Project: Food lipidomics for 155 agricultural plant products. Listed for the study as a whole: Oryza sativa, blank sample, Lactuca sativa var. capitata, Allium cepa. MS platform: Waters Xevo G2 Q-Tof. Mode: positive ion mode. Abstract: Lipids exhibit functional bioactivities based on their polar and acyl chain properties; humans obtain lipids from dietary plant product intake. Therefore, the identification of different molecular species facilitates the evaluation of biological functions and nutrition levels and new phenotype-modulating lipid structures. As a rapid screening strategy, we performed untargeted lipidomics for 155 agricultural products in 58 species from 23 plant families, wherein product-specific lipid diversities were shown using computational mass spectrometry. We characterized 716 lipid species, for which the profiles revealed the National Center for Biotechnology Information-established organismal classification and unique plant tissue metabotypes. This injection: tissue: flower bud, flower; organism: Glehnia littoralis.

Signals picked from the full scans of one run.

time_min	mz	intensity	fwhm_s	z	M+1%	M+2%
12.97	758.558	4.1e2	1	-	-	-
12.98	203.028	7.5e2	2	-	-	-
12.98	207.159	2.6e2	2	-	-	-
12.98	690.510	4.8e2	4	-	-	-
12.98	114.089	3.1e2	3	-	-	-
12.99	716.495	4.9e2	2	-	-	-
12.99	171.150	7.1e2	7	-	-	-
12.99	271.097	2.6e2	1	-	-	-
13.00	207.153	2.6e2	2	-	-	-
13.01	186.040	5.5e2	3	-	-	-
13.02	234.052	2.5e2	1	-	-	-
13.03	144.985	4.1e2	6	-	-	-
13.04	200.063	3.2e2	3	-	-	-
13.05	149.024	2.6e2	5	-	-	-
13.05	279.096	3.4e2	2	-	-	-
13.06	140.005	3.9e2	2	-	-	-
13.06	186.045	3.4e2	5	-	-	-
13.06	716.513	2.6e2	1	-	-	-
13.06	714.504	5.4e2	2	-	-	-
13.07	188.956	9.4e2	11	-	-	-
13.08	203.034	8.6e2	2	-	-	-
13.08	184.987	4.0e2	1	-	-	-
13.10	118.089	2.7e2	1	-	-	-
13.11	140.002	2.7e2	5	-	-	-
13.12	186.045	5.5e2	1	-	-	-
13.12	171.152	4.5e2	2	-	-	-
13.13	111.092	4.2e2	2	-	-	-
13.13	200.059	3.6e2	2	-	-	-
13.13	190.958	9.8e2	3	-	-	-
13.13	169.132	4.0e2	2	-	-	-
13.14	144.981	6.4e2	3	-	-	-
13.15	217.053	2.6e2	8	-	-	-
13.17	217.047	2.7e2	2	-	-	-
13.17	139.123	6.7e2	3	-	-	-
13.18	147.931	9.0e2	5	-	-	-
13.18	690.484	4.4e2	2	-	-	-
13.18	144.985	6.6e2	3	-	-	-
13.19	170.126	8.2e2	4	-	-	-
13.21	203.036	2.7e2	1	-	-	-
13.22	103.956	3.3e2	1	-	-	-
13.23	391.285	3.1e2	1	-	-	-
13.23	200.063	2.9e2	2	-	-	-
13.24	125.070	2.6e2	2	-	-	-
13.26	182.986	2.7e2	5	-	-	-
13.26	171.148	7.7e2	13	-	-	-
13.27	169.135	2.9e2	2	-	-	-
13.27	190.957	5.3e2	4	-	-	-
13.28	147.928	8.4e2	2	-	-	-
13.29	142.119	3.0e2	1	-	-	-
13.29	271.094	3.5e2	4	-	-	-
13.30	111.087	4.3e2	3	-	-	-
13.31	203.037	2.9e2	2	-	-	-
13.32	170.129	6.6e2	6	-	-	-
13.33	188.959	7.1e2	10	-	-	-
13.33	155.976	2.7e2	3	-	-	-
13.34	118.089	5.3e2	1	-	-	-
13.34	190.958	7.0e2	3	-	-	-
13.35	171.148	7.3e2	4	-	-	-
13.35	155.967	4.8e2	2	-	-	-
13.36	105.955	2.6e2	3	-	-	-
13.37	103.956	2.8e2	3	-	-	-
13.38	111.091	5.6e2	3	-	-	-
13.40	171.141	3.2e2	3	-	-	-
13.40	105.955	2.6e2	2	-	-	-
13.41	188.957	7.2e2	9	-	-	-
13.43	118.088	2.5e2	4	-	-	-
13.43	171.149	7.7e2	2	-	-	-
13.45	147.931	1.2e3	11	-	-	-
13.46	129.104	2.5e2	6	-	-	-
13.47	111.090	4.5e2	2	-	-	-
13.48	188.961	6.2e2	4	-	-	-
13.48	103.956	5.0e2	3	-	-	-
13.48	279.093	3.6e2	2	-	-	-
13.50	129.101	5.3e2	1	-	-	-
13.50	182.988	3.0e2	1	-	-	-
13.50	170.136	3.9e2	2	-	-	-
13.50	203.035	3.3e2	1	-	-	-
13.52	171.152	8.3e2	4	-	-	-
13.54	155.974	2.9e2	3	-	-	-
13.56	146.983	1.1e3	3	-	-	-
13.57	111.093	2.9e2	2	-	-	-
13.58	129.102	3.7e2	2	-	-	-
13.58	197.001	3.1e2	4	-	-	-
13.60	182.987	2.8e2	3	-	-	-
13.60	271.097	2.7e2	2	-	-	-
13.61	188.960	9.9e2	5	-	-	-
13.61	147.931	1.2e3	14	-	-	-
13.65	171.149	8.5e2	10	-	-	-
13.66	111.092	3.7e2	7	-	-	-
13.66	271.095	2.6e2	3	-	-	-
13.67	144.985	1.4e3	1	-	-	-
13.67	147.935	4.9e2	2	-	-	-
13.67	207.159	3.1e2	4	-	-	-
13.68	171.146	6.2e2	1	-	-	-
13.68	170.128	8.0e2	3	-	-	-
13.71	161.078	3.5e2	2	-	-	-
13.71	146.980	9.4e2	3	-	-	-
13.72	149.931	9.3e2	17	-	-	-
13.73	144.982	1.5e3	12	-	-	-
13.73	188.958	8.9e2	2	-	-	-
